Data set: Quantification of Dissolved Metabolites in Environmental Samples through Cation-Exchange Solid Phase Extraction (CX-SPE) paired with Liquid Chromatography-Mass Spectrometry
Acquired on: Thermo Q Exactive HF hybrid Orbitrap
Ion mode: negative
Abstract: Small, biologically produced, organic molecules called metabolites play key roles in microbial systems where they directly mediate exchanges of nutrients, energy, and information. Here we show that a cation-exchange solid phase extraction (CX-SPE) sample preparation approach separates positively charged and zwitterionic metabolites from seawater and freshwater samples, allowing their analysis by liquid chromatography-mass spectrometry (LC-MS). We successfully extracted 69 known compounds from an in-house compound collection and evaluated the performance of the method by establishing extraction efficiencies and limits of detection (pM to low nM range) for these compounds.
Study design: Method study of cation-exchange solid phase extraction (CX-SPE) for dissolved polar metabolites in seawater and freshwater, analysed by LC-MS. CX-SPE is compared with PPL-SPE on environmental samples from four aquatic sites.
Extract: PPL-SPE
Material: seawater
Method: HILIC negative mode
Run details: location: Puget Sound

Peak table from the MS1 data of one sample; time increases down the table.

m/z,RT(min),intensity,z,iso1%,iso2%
357.120,8.49,3.8e4,-,-,-
250.037,8.50,1.8e5,-,-,-
94.962,8.50,5.6e4,-,-,-
212.017,8.50,5.4e4,-,-,-
166.014,8.50,4.2e4,-,-,-
211.074,8.50,3.8e4,-,-,-
61.027,8.55,6.3e4,-,-,-
197.064,8.55,4.7e4,-,-,-
151.025,8.55,4.0e4,-,-,-
471.944,8.55,3.6e4,-,-,-
292.892,8.57,7.5e4,-,-,-
162.959,8.57,7.1e4,-,-,-
227.471,8.57,3.9e4,-,-,-
135.019,8.57,3.8e4,-,-,-
229.084,8.57,3.7e4,-,-,-
227.105,8.58,4.0e4,-,-,-
61.998,8.60,5.6e4,-,-,-
145.983,8.60,3.8e4,-,-,-
229.108,8.61,9.7e4,-,-,-
155.946,8.63,1.7e5,-,-,-
346.806,8.63,4.2e4,-,-,-
61.005,8.63,3.6e4,-,-,-
194.940,8.65,8.1e4,-,-,-
116.959,8.65,4.5e4,-,-,-
61.996,8.66,2.6e5,-,-,-
140.985,8.66,5.8e4,-,-,-
212.131,8.66,4.4e4,-,-,-
227.468,8.66,4.4e4,-,-,-
93.008,8.68,1.3e5,-,-,-
164.035,8.68,5.6e4,-,-,-
76.987,8.68,5.6e4,-,-,-
146.965,8.68,5.4e4,-,-,-
153.039,8.69,1.0e5,-,-,-
146.035,8.69,1.0e5,-,-,-
119.061,8.69,8.7e4,-,-,-
135.030,8.69,5.5e4,-,-,-
143.071,8.69,4.9e4,-,-,-
169.834,8.69,3.6e4,-,-,-
61.002,8.71,6.6e4,-,-,-
136.991,8.72,5.9e4,-,-,-
